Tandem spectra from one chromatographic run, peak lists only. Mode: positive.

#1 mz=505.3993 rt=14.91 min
strong (>30%): 505.4037 497.0709 488.4729 487.5381 447.1589
medium (5-30%): 495.9138 486.8010 471.3238 470.4510 469.3321 462.2480 460.5021 449.4410 448.1519 445.2965 443.2531 428.3506 425.3788 421.1972 418.4416 417.1680 406.2680 389.2089 387.1901 385.0889 379.1046 372.9274 371.7250 367.3830 329.3605 318.3949 317.1745 299.0691 293.2479 277.2436 231.2945

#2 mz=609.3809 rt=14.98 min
strong (>30%): 363.1721
medium (5-30%): 419.2354 364.1758 355.0694 307.1089 135.0804
weak (<5%): 595.1226 496.9515 495.2667 483.9727 434.1348 393.0302 311.2950 299.9761 275.9338 181.1115 165.1319 164.1066 122.9192 107.0487 105.9758

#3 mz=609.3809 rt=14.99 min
strong (>30%): 591.5237 475.2959 419.2448
medium (5-30%): 592.3904 590.4535 574.5375 573.4915 564.9668 553.4642 552.6068 551.2173 549.4375 524.0394 521.3646 479.3335 363.2278
weak (<5%): 599.8295 579.5399 577.4938 565.8640 548.4304 535.3696 533.3616 524.8896 515.4230 507.5775 489.3261 477.2962 470.4606 469.4828 451.3253 441.5224 423.2740 416.3731 283.2886 181.2133

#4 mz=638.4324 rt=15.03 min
strong (>30%): 582.2462
medium (5-30%): 618.6434 581.2567 526.1832 525.1823 427.3495 394.0904 379.0265 328.9031 321.2019 176.8473 164.1796 153.0497

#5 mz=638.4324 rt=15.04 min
strong (>30%): 582.3796 548.5012
medium (5-30%): 629.6260 621.4025 620.2419 606.5205 581.2510 580.4028 578.2027 577.4378 553.1747 547.5934 427.4216
weak (<5%): 616.6237 614.8611 602.6427 595.0967 593.9550 579.1557 576.3585 570.0525 564.3830 562.2921 557.1420 554.1382 542.3456 520.3822 506.4098 492.2983 457.1667 445.2998 438.2309 410.8893 384.2045 339.0356 332.3857

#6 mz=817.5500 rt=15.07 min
strong (>30%): 688.4187 526.2152
medium (5-30%): 800.5605 799.5610 798.7823 781.3655 772.6041 771.9402 759.3649 757.4380 744.5005 732.2663 687.4112 632.4062 582.3212 470.2471 371.1714 219.1619
weak (<5%): 789.4850 782.5624 773.3824 743.8469 743.1064 733.0419 713.3156 701.4224 661.9254 645.5158 554.2792 509.3139 469.4874

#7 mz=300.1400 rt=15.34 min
strong (>30%): 283.2522 282.2971
medium (5-30%): 268.3315 264.2443 254.2300 242.1135 240.2831 212.1877 150.1321
weak (<5%): 291.7063 269.2834 266.0786 253.3080 245.2573 244.0637 241.2382 239.1274 230.1982 227.0964 225.2106 223.1223 219.1983 214.9792 206.0264 200.1472 199.0248 195.1879 194.1750 188.9149 177.1885 167.0858 123.1388 106.1168

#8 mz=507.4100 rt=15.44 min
strong (>30%): 488.9478 282.9746 271.0495 243.0164
medium (5-30%): 507.4038 462.8574 424.9797 420.0541 286.1801 264.9659 260.1388 253.0360 241.2614 240.9364 238.9846 225.0057 173.9499 170.8926 164.9173 150.8976 109.1015 102.9829 95.0830 93.0664

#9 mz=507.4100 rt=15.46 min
strong (>30%): 490.2948 489.2667 449.2886 448.3969 447.0917 419.2944 395.1876
medium (5-30%): 499.4238 498.6830 495.2672 475.4421 471.2092 464.3039 463.1613 462.3231 461.4873 451.3082 433.3421 425.0623 423.1248 422.0783 421.1606 403.3248 391.3580 388.8352 387.3204 377.2140 349.2807 347.2456 335.3985 329.2511 253.1032 235.0831 225.0945 223.1285 197.0475

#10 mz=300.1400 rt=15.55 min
strong (>30%): 283.1752 282.2696
medium (5-30%): 281.2269 265.1018 257.2769 254.2922 245.2000 222.2358
weak (<5%): 277.0905 272.9801 269.9990 264.2951 259.0732 255.9774 253.2165 241.2488 232.1236 231.1827 228.2524 226.1368 225.1221 216.0838 214.9808 210.2344 203.2197 191.1102 184.1803 177.2295 168.1801 156.9264 153.1447 143.0429 129.1693 123.1380 112.0897 97.0281

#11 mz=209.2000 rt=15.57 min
strong (>30%): 191.0668 167.0355 149.0189
medium (5-30%): 181.1406 163.1649
weak (<5%): 192.0823 177.1982 166.1227 153.1373 135.0712 121.1160

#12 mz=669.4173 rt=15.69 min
strong (>30%): 611.4689
medium (5-30%): 652.3655 651.4784 629.0924 613.5146 609.4476 606.2260 605.4180 563.1030 551.2970 545.4716 541.3455 496.2395 421.4006 375.1355 347.2340 312.3446 291.2294
weak (<5%): 612.6891 594.4971 584.5924 567.3745 566.1794 553.2426 529.9664 469.3444 465.1062 415.8636 357.0602 323.1383 251.1259 238.9504 236.9828 215.1647 156.0178

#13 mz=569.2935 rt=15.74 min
strong (>30%): 457.1693
medium (5-30%): 513.2320 401.1066

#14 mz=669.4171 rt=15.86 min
strong (>30%): 652.3648 651.3431 611.4894 610.6969 609.2571 593.4265 539.4124
medium (5-30%): 650.7044 642.0834 637.6185 632.4977 627.7119 624.8880 623.4775 617.8389 613.3937 585.0806 584.0632 582.6396 581.4054 571.5628 548.3864 528.8449 507.4484 493.3152 475.3469 469.2731 459.2927 435.4890 425.1494 423.2674 389.0592 365.2853 349.1688 323.1678 295.1794

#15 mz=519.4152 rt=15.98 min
strong (>30%): 501.3657 461.0661 459.1107
medium (5-30%): 511.0233 507.2050 504.2831 502.3508 487.4343 485.2619 484.1801 483.3568 477.3055 475.1889 473.2511 463.3705 459.9432 436.9624 434.7954 431.2350 419.3342 415.0127 405.2574 403.1553 399.1259 387.1237 375.7296 371.1493 351.2878 333.6653 331.1759 313.2038 311.2218 283.2560 239.1622 237.1013 164.1239

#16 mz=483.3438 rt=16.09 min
strong (>30%): 483.3510
weak (<5%): 474.9547 466.3787 465.3564 425.1604 424.3029 423.1535 343.2604 329.1740

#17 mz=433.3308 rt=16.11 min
strong (>30%): 289.1595 275.1207 141.0998 127.0959 85.1069
medium (5-30%): 416.3315 415.2475 401.4564 377.3062 375.1282 322.8766 320.9574 307.1836 293.1843 149.0341 99.0502
weak (<5%): 397.0768 389.1794 376.2505 372.9370 359.1391 348.2513 345.2764 273.9703 223.1979 222.2115 83.1061

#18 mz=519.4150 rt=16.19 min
strong (>30%): 519.4213 502.2586 501.4178 461.3536 459.2757
medium (5-30%): 500.7892 489.6735 487.4221 485.3792 484.0042 483.1994 481.1901 475.9188 475.0327 473.2430 462.1407 460.4138 457.3060 445.2202 443.1127 435.1602 434.0807 431.2557 425.3806 405.1738 403.2898 401.3166 399.2698 389.1350 373.6634 343.1878 329.1976 327.2054 297.3366 281.0814 252.2774

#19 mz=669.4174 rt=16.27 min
strong (>30%): 555.3015 499.2386
medium (5-30%): 612.3737 611.3666 556.3038 500.2420 387.0951
weak (<5%): 224.1056 90.9482

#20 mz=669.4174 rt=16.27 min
strong (>30%): 611.4228
medium (5-30%): 651.4096
weak (<5%): 652.5236 624.8017 612.4901 608.9523 539.3354 419.3191

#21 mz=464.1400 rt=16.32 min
strong (>30%): 404.3198 361.0266 343.0154
medium (5-30%): 431.0851 360.0264 359.0229 342.0195 341.0167 149.0446 147.0662
weak (<5%): 405.9119 405.6971 323.1971 225.0619 191.1802 153.0584 149.0654 123.0692 105.9178 102.0574

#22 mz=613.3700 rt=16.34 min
strong (>30%): 501.2458 500.2425
medium (5-30%): 557.3079 556.3057 445.1833 444.1797
weak (<5%): 613.3704 499.2417

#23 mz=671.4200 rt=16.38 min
strong (>30%): 612.4265
medium (5-30%): 653.4785 613.4376 611.3469
weak (<5%): 661.9440 639.3795 582.3563 551.3040 541.3905 539.4429 514.6164 495.2097 413.0458 409.2550 329.1254

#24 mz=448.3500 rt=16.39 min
strong (>30%): 432.0988 290.1383 289.1016 141.1440
medium (5-30%): 431.0533 308.1970 307.2368 149.0136 142.1431 100.0967 99.1126
weak (<5%): 344.0749 150.0797

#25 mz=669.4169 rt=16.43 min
strong (>30%): 611.4497
medium (5-30%): 651.5310 640.5482 610.5493 587.3332 581.3882 329.1273
weak (<5%): 620.5199 609.1836 597.4261 513.4913 451.4910 295.1133

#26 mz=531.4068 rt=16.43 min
strong (>30%): 513.3583 345.2158 291.1933 273.1914
medium (5-30%): 111.1322
weak (<5%): 185.2171 167.1810 125.1395 122.9954

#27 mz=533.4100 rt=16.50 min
strong (>30%): 106.9960 105.0002
medium (5-30%): 106.0038 97.1009
weak (<5%): 347.2092 346.2109 111.1166

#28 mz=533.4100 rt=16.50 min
strong (>30%): 515.3928 347.2043 346.2515 275.1691
medium (5-30%): 514.5652 345.2826 293.1828 292.2037 291.1341 274.2042 273.1729 167.1489 125.0687 111.1008
weak (<5%): 513.4102 185.2158 112.0900 97.0933

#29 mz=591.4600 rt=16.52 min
strong (>30%): 574.4100 573.4366 533.3682 532.5457 531.8330
medium (5-30%): 583.1101 582.3438 564.7780 557.2448 515.2001 513.4625 506.8120 503.3539 493.9272 448.4978 433.3997 387.0360 386.2607 385.2317 324.2637 309.2090 290.9898 273.1473 195.0738
weak (<5%): 535.1768 505.6613 476.8588 443.1867 405.1160 383.3096 350.7585 340.1073 289.1670 279.2928 270.7630 213.1992

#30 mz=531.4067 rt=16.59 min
strong (>30%): 513.3710 345.2124 291.2026 273.2070
medium (5-30%): 111.1032
weak (<5%): 167.1534 125.1438

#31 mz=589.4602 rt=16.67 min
strong (>30%): 571.4979 532.2494 531.3394 529.2531 270.1458
medium (5-30%): 572.2860 570.7447 558.9870 557.2588 554.1717 553.2034 546.2685 545.3378 543.3550 533.2581 530.2523 515.4105 513.2837 512.2833 505.2609 504.1326 501.4059 469.3625 459.2081 457.7260 431.3511 419.3101 397.3397 371.2520 343.1624 326.9928 269.2927 195.1364 138.1116
weak (<5%): 489.3291 404.2336

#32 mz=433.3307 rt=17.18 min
strong (>30%): 289.0682 275.1885 141.1151 127.0805 85.0859
medium (5-30%): 416.3135 415.3175 373.2060 322.9467 320.9230 307.1739 293.1611 274.3091 148.9843 99.0850
weak (<5%): 401.3399 389.2085 377.2041 375.2951 359.3615 347.9977 345.1806

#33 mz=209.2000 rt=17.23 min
strong (>30%): 191.1254 182.2334 167.0326 149.0170
medium (5-30%): 166.1965 153.1789 151.1034 139.1490
weak (<5%): 177.1161 126.1532 125.1298 121.1456 109.1492

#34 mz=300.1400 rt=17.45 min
strong (>30%): 300.1367
medium (5-30%): 283.2230 282.1341
weak (<5%): 291.3413 284.0788 276.8962 263.8221 260.1772 258.1552 257.2063 255.2588 245.2624 242.0972 241.2236 240.2468 226.2143 225.0210 214.9820 208.0361 193.1002 168.1840 167.0911 142.0990 128.1037 100.1347

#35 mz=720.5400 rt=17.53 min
strong (>30%): 184.0732
medium (5-30%): 186.0777 185.0768
weak (<5%): 124.9997

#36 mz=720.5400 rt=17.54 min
strong (>30%): 184.0096
medium (5-30%): 185.9975 185.0078
weak (<5%): 702.2609

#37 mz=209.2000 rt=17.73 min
strong (>30%): 191.0840 182.1928 167.1057 149.0687
medium (5-30%): 181.2343 177.1886 153.1440 151.1128 139.1795
weak (<5%): 173.1340 166.2039 123.1354 121.1271

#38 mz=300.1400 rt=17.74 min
strong (>30%): 283.2307 282.2065
medium (5-30%): 267.1932 265.2077 242.0432 241.1742 240.0303 214.9696 198.1724 168.0797
weak (<5%): 263.9883 259.0816 258.0893 257.3172 255.1420 254.1212 244.8890 228.2017 219.0364 207.1265 201.1901 200.2111 197.0845 181.1801 155.1750 150.1907 139.0001 133.0913 129.1358 125.1680 97.1339

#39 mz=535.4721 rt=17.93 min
strong (>30%): 535.4672
medium (5-30%): 253.2146 209.1721
weak (<5%): 527.0457 518.0681 517.2702 503.0483 500.2124 499.2191 479.4322 478.1655 477.0486 475.1046 461.5098 451.0714 449.8819 447.3282 328.9839 309.2606 267.2370 265.2032 219.1643 195.1322 191.2148 179.2046 165.1409 153.1393 151.1024 149.1185 137.1633 135.0690 123.0294 121.0521

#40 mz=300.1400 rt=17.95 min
strong (>30%): 283.1581 282.1754
medium (5-30%): 254.2321 241.0440 240.2427 200.1750 168.1452
weak (<5%): 284.0950 268.2506 265.2819 264.0548 261.9203 245.0576 242.9298 242.1911 230.2778 223.2523 215.0291 211.1495 203.1494 182.1523 177.0311 171.1662 163.0053 142.1422 140.0720 139.0155 137.1477

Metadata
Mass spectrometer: LTQ Velos ETD
Run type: pooled QC
Method: lipidomics LC-MS/MS positive mode
Dataset: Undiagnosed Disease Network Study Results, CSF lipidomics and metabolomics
